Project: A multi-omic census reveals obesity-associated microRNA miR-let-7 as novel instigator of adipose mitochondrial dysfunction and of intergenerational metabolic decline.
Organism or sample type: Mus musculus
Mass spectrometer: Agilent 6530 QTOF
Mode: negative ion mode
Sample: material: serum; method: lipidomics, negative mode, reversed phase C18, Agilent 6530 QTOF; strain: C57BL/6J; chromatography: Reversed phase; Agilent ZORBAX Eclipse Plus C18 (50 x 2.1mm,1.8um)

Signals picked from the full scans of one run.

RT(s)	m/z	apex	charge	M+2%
174	493.334	2.2e3	1	-
174	636.423	1.8e3	1	-
174	155.005	1.6e3	-	-
174	752.495	1.1e3	1	-
174	847.541	1.1e3	-	-
175	223.141	1.3e3	-	-
175	221.008	1.3e3	-	-
175	146.973	1.2e3	-	-
175	441.253	1.1e3	-	-
175	709.020	1.3e3	-	-
175	388.030	1.3e3	-	-
175	381.233	1.3e3	-	-
176	239.095	1.9e3	-	-
176	574.412	1.7e3	-	-
176	475.211	1.4e3	-	-
176	541.370	1.4e3	-	-
176	253.031	1.3e3	-	-
176	508.355	2.8e3	-	-
176	545.014	2.6e3	-	-
176	541.376	1.3e3	-	-
176	195.083	1.3e3	-	-
176	633.034	1.2e3	-	-
177	150.999	1.5e3	-	-
177	101.934	1.2e3	-	-
178	509.355	1.2e3	-	-
178	456.996	1.2e3	-	-
178	576.429	2.8e3	-	-
179	401.134	1.4e3	-	-
179	445.330	1.4e3	-	-
179	225.004	1.7e3	-	-
179	253.035	1.4e3	-	-
180	685.433	2.2e3	1	-
180	687.417	1.6e3	1	-
180	171.094	1.1e3	-	-
180	624.393	1.1e3	-	-
180	473.277	1.5e3	-	-
180	294.180	1.3e3	-	-
180	417.235	1.2e3	-	-
180	403.124	1.1e3	-	-
181	277.186	1.9e3	-	-
181	335.033	1.3e3	-	-
181	639.454	1.3e3	-	-
181	767.441	1.1e3	-	-
181	224.025	2.6e3	-	-
181	397.244	2.2e3	-	-
181	319.241	1.8e3	-	-
181	1057.684	1.7e3	1	-
181	557.453	1.3e3	-	-
181	403.117	1.1e3	-	-
181	118.970	1.1e3	-	-
181	569.231	1.1e3	-	-
182	313.192	3.1e3	-	-
182	473.211	2.7e3	1	-
182	969.664	2.5e3	1	-
182	479.253	2.2e3	-	-
182	405.223	2.2e3	-	-
182	1051.667	2.1e3	1	-
182	253.031	2.1e3	-	-
182	197.962	1.9e3	-	-
182	887.663	1.8e3	1	-
182	352.221	1.8e3	-	-
182	430.158	1.7e3	-	-
182	487.228	1.7e3	-	-
182	283.038	1.3e3	-	-
182	607.455	1.3e3	-	-
182	477.197	1.2e3	-	-
182	1133.674	1.2e3	1	-
182	599.221	1.2e3	-	-
182	803.511	1.2e3	-	-
182	559.202	1.1e3	-	-
182	351.225	2.9e3	-	-
182	596.367	2.6e3	-	-
182	975.681	2.5e3	1	27
182	517.217	2.2e3	-	-
182	449.248	2.2e3	-	-
182	937.455	2.0e3	1	-
182	597.362	1.9e3	-	-
182	401.137	1.7e3	-	-
182	375.179	1.6e3	-	-
182	735.466	1.6e3	-	-
182	713.438	1.6e3	1	59
182	1019.458	1.5e3	1	-
182	943.473	1.5e3	1	-
182	610.435	1.4e3	-	-
182	631.428	1.4e3	1	-
182	493.254	1.4e3	-	-
182	482.160	1.3e3	-	-
182	1139.687	1.3e3	1	-
182	398.244	1.1e3	-	-
182	561.243	1.1e3	-	-
182	931.439	1.1e3	-	-
183	276.992	3.1e3	-	-
183	341.110	3.0e3	-	-
183	1176.234	2.2e3	1	-
183	555.216	1.5e3	-	-
183	431.175	1.2e3	-	-
183	653.220	1.1e3	-	-
183	376.102	2.2e3	-	-
183	375.185	1.4e3	-	-
183	358.998	1.4e3	-	-
183	315.187	1.3e3	-	-
183	327.284	1.2e3	-	-
183	666.253	1.2e3	-	-
183	675.462	1.1e3	-	-
183	431.186	1.1e3	-	-
183	735.217	1.1e3	-	-
184	741.234	2.4e3	1	-
184	422.134	1.6e3	-	-
184	441.255	1.5e3	-	-
184	583.458	1.1e3	-	-
184	447.345	2.2e3	1	-
184	319.236	1.5e3	-	-
184	171.097	1.2e3	-	-
184	377.091	1.1e3	-	-
185	445.326	1.7e3	-	-
185	223.139	1.6e3	-	-
185	321.001	1.2e3	-	-
185	306.026	2.1e3	-	-
185	747.250	2.0e3	-	-
185	217.122	1.8e3	-	-
185	415.306	1.6e3	-	-
185	823.237	1.6e3	1	-
185	325.184	1.4e3	-	-
185	655.423	1.1e3	-	-
185	665.468	1.1e3	-	-
186	509.330	2.6e3	-	-
186	283.034	1.6e3	-	-
186	469.259	1.6e3	-	-
186	311.172	1.5e3	-	-
186	352.214	1.4e3	-	-
186	819.525	1.3e3	-	-
186	780.534	1.2e3	-	-
186	455.017	1.1e3	-	-
187	551.033	2.2e3	-	-
187	510.354	1.2e3	-	-
187	423.146	1.5e3	-	-
187	242.174	1.4e3	-	-
187	373.012	1.3e3	-	-
188	353.203	2.7e3	-	-
188	627.015	2.0e3	-	-
188	759.497	1.6e3	1	-
188	233.030	1.3e3	-	-
188	146.973	1.1e3	-	-
188	709.018	1.1e3	-	-
188	239.096	2.3e3	-	-
188	619.392	1.5e3	-	-
188	284.268	1.4e3	-	-
188	293.242	1.3e3	-	-
188	737.504	1.2e3	-	-
189	499.175	2.6e3	-	-
189	620.448	1.8e3	-	-
189	672.446	1.2e3	-	-
190	490.353	1.3e3	-	-
190	602.445	1.6e3	-	-
190	197.050	1.6e3	-	-
190	358.997	1.3e3	-	-
191	311.168	1.4e3	-	-
191	495.367	2.4e3	-	-
191	576.429	1.9e3	1	-
191	723.469	1.5e3	-	-
191	633.483	1.4e3	-	-
191	558.419	1.2e3	-	-
192	559.467	2.9e3	-	-
192	641.467	2.6e3	1	-
192	777.551	2.1e3	-	-
192	341.203	1.8e3	-	-
192	447.339	1.7e3	-	-
192	692.266	1.2e3	-	-
192	350.238	1.1e3	-	-
193	913.500	3.0e3	1	24
193	1202.252	2.8e3	1	-
193	780.543	2.4e3	1	29
193	543.235	2.2e3	1	35
193	908.487	2.1e3	1	-
193	623.376	2.1e3	-	-
193	581.230	1.9e3	-	-
193	989.487	1.9e3	-	-
193	422.131	1.5e3	-	-
193	375.180	1.3e3	-	-
193	171.096	1.2e3	-	-
193	644.362	1.2e3	-	-
193	446.426	1.1e3	-	-
193	475.263	2.9e3	1	-
193	421.212	2.3e3	1	-
193	448.233	2.3e3	-	-
193	1135.731	2.2e3	1	-
193	683.463	2.1e3	1	-
193	503.214	1.7e3	-	-
193	775.495	1.6e3	-	-
193	601.454	1.6e3	-	-
193	401.136	1.5e3	-	-
193	995.502	1.5e3	1	-
193	1211.715	1.4e3	1	-
193	670.483	1.4e3	-	-
193	727.489	1.4e3	1	-
193	585.218	1.3e3	-	-
193	625.238	1.2e3	-	-
193	1217.737	1.2e3	-	-
193	779.505	1.2e3	-	-
194	1047.712	2.9e3	1	-
194	965.707	2.8e3	1	-
194	1129.712	2.7e3	1	34
194	431.238	2.7e3	-	-
194	505.270	2.5e3	1	-
194	380.228	2.4e3	-	-
194	155.001	1.9e3	-	-
194	557.269	1.8e3	1	-
194	513.244	1.7e3	-	-
194	461.351	1.4e3	-	-
194	1071.486	1.3e3	-	-
194	691.459	1.1e3	-	-
194	597.233	1.1e3	-	-
194	469.265	1.1e3	-	-
194	679.233	1.1e3	-	-
194	705.378	1.1e3	-	-
194	1193.959	1.1e3	1	-
195	686.252	1.8e3	1	-
195	469.257	1.4e3	-	-
195	609.474	1.4e3	-	-
195	388.256	1.3e3	-	-
195	116.972	3.1e3	-	-
195	773.267	1.6e3	-	-
195	441.251	1.5e3	-	-
195	849.252	1.3e3	-	-
195	375.177	1.2e3	-	-
195	600.426	1.1e3	-	-
195	335.038	1.1e3	-	-
195	297.276	1.1e3	-	-
196	767.249	2.3e3	1	-
196	597.383	2.0e3	1	-
196	647.416	1.9e3	-	-
196	715.476	1.5e3	1	-
196	340.125	1.4e3	-	-
196	345.264	1.1e3	-	-
197	791.493	1.4e3	-	-
197	179.059	1.2e3	-	-
197	325.186	1.1e3	-	-
197	655.431	1.1e3	-	-
197	449.361	1.6e3	1	-
197	209.004	1.6e3	-	-
198	516.385	1.4e3	-	-
198	294.179	1.1e3	-	-
198	634.470	2.5e3	1	-
199	101.002	2.2e3	-	-
199	632.453	1.5e3	-	-
199	536.388	1.1e3	-	-
199	767.550	3.1e3	1	-
199	419.240	1.7e3	1	-
199	155.005	1.6e3	-	-
199	849.534	1.3e3	1	-
199	473.362	1.1e3	-	-
199	472.366	1.1e3	-	-
200	976.509	1.2e3	-	-
200	446.205	2.8e3	-	-
200	239.095	2.2e3	-	-
200	423.149	1.8e3	-	-
200	225.009	1.7e3	-	-
200	96.968	1.1e3	-	-
201	544.384	2.4e3	1	-
201	495.367	2.4e3	1	-
201	130.946	1.4e3	-	-
201	573.438	3.2e3	1	-
201	731.471	1.6e3	1	35
201	300.010	1.2e3	-	-
202	611.391	1.1e3	-	-
203	495.267	1.4e3	-	-
203	351.251	2.9e3	-	-
203	642.437	2.4e3	1	-
203	672.449	1.9e3	1	22
203	179.059	1.6e3	-	-
203	433.253	1.1e3	-	-
203	234.975	1.1e3	-	-
204	333.276	2.5e3	-	-
204	671.450	2.1e3	-	-
204	747.469	1.8e3	1	-
204	583.376	1.4e3	-	-
205	285.181	1.2e3	-	-
205	155.005	1.5e3	-	-
206	592.439	2.1e3	-	-
206	195.085	1.2e3	-	-
206	335.034	1.2e3	-	-
206	638.439	2.7e3	1	16
206	160.976	1.2e3	-	-
207	158.938	1.2e3	-	-
207	309.277	1.2e3	-	-
207	179.056	1.2e3	-	-
208	225.007	1.9e3	-	-
208	614.445	1.7e3	-	-
208	283.040	1.3e3	-	-
208	340.126	1.2e3	-	-
208	422.139	1.5e3	-	-
208	1002.525	1.2e3	1	-
209	255.363	1.1e3	-	-
209	687.461	2.2e3	1	36
209	397.228	1.5e3	-	-
209	181.071	1.4e3	-	-
209	423.144	1.4e3	-	-
209	475.208	1.2e3	-	-
209	221.010	1.1e3	-	-
210	475.213	1.1e3	-	-
210	639.434	1.1e3	-	-
210	305.220	1.7e3	-	-
210	664.456	1.3e3	-	-
210	449.361	1.2e3	-	-
210	621.434	1.1e3	-	-
211	688.453	1.2e3	-	-
212	1370.779	2.7e3	1	37
212	101.004	1.9e3	-	-
212	217.122	1.7e3	-	-
212	281.383	1.4e3	-	-
212	576.640	1.7e3	-	-
212	703.442	1.5e3	1	-
212	155.002	1.4e3	-	-
212	338.238	1.2e3	-	-
213	239.094	2.9e3	-	-
213	659.432	2.1e3	-	-
213	820.462	1.1e3	1	-
214	627.426	2.3e3	-	-
214	377.266	1.2e3	-	-
214	233.032	1.2e3	-	-
215	738.459	1.7e3	-	-
215	710.428	1.4e3	-	-
215	849.569	1.1e3	1	-
215	219.006	1.3e3	-	-
216	628.455	1.9e3	-	-
216	647.450	1.1e3	-	-
216	648.477	1.1e3	-	-
217	639.433	1.1e3	-	-
218	197.051	1.7e3	-	-
218	715.036	1.2e3	-	-
218	225.008	1.6e3	-	-
218	209.004	1.4e3	-	-
218	422.142	1.4e3	-	-
219	701.481	2.1e3	1	-
219	631.474	1.2e3	-	-
219	217.165	1.1e3	-	-
219	630.476	3.1e3	1	-
219	633.034	1.7e3	-	-
219	311.169	1.3e3	-	-
219	352.216	1.2e3	-	-
220	357.279	3.1e3	1	-
220	423.311	1.8e3	1	-
220	283.036	1.2e3	-	-
221	138.021	1.5e3	-	-
221	317.282	1.3e3	-	-
221	195.083	1.2e3	-	-
222	422.137	1.7e3	-	-
222	203.030	1.3e3	-	-
222	792.551	1.5e3	1	-
222	423.141	1.3e3	-	-
222	325.184	1.1e3	-	-
223	677.435	2.1e3	1	25
223	792.541	1.7e3	1	-
223	283.032	1.3e3	-	-
223	253.032	1.3e3	-	-
223	643.419	1.1e3	-	-
223	395.278	2.1e3	-	-
223	1204.265	1.4e3	1	-
224	605.259	2.9e3	1	-
224	368.244	2.7e3	-	-
224	753.522	2.5e3	1	-
224	351.250	2.3e3	-	-
224	669.456	1.5e3	1	-
224	501.242	1.5e3	-	-
224	425.282	1.4e3	-	-
224	775.281	1.4e3	-	-
224	433.257	1.3e3	-	-
224	482.152	1.3e3	-	-
224	341.222	1.3e3	-	-
224	401.135	1.3e3	-	-
224	225.014	1.2e3	-	-
224	463.245	1.1e3	-	-
224	219.006	1.1e3	-	-
224	523.258	3.2e3	1	-
224	687.262	2.5e3	1	-
224	693.280	2.3e3	1	-
224	305.216	2.0e3	-	-
224	277.185	1.7e3	-	-
224	769.264	1.7e3	1	-
224	415.308	1.7e3	-	-
224	851.267	1.3e3	1	-
224	835.534	1.2e3	-	-
224	659.419	1.1e3	1	-
225	381.242	2.4e3	1	-
225	533.304	1.9e3	-	-
225	377.091	1.1e3	-	-
226	374.996	1.5e3	-	-
226	221.007	1.1e3	-	-
226	340.122	1.7e3	-	-
226	225.011	1.4e3	-	-
226	300.009	1.2e3	-	-
226	417.036	1.2e3	-	-
226	285.177	1.1e3	-	-
227	358.998	1.4e3	-	-
227	423.147	1.3e3	-	-
227	856.510	1.1e3	-	-
227	333.279	2.3e3	1	-
227	583.400	1.4e3	1	-
227	219.004	1.2e3	-	-
228	181.071	1.2e3	-	-
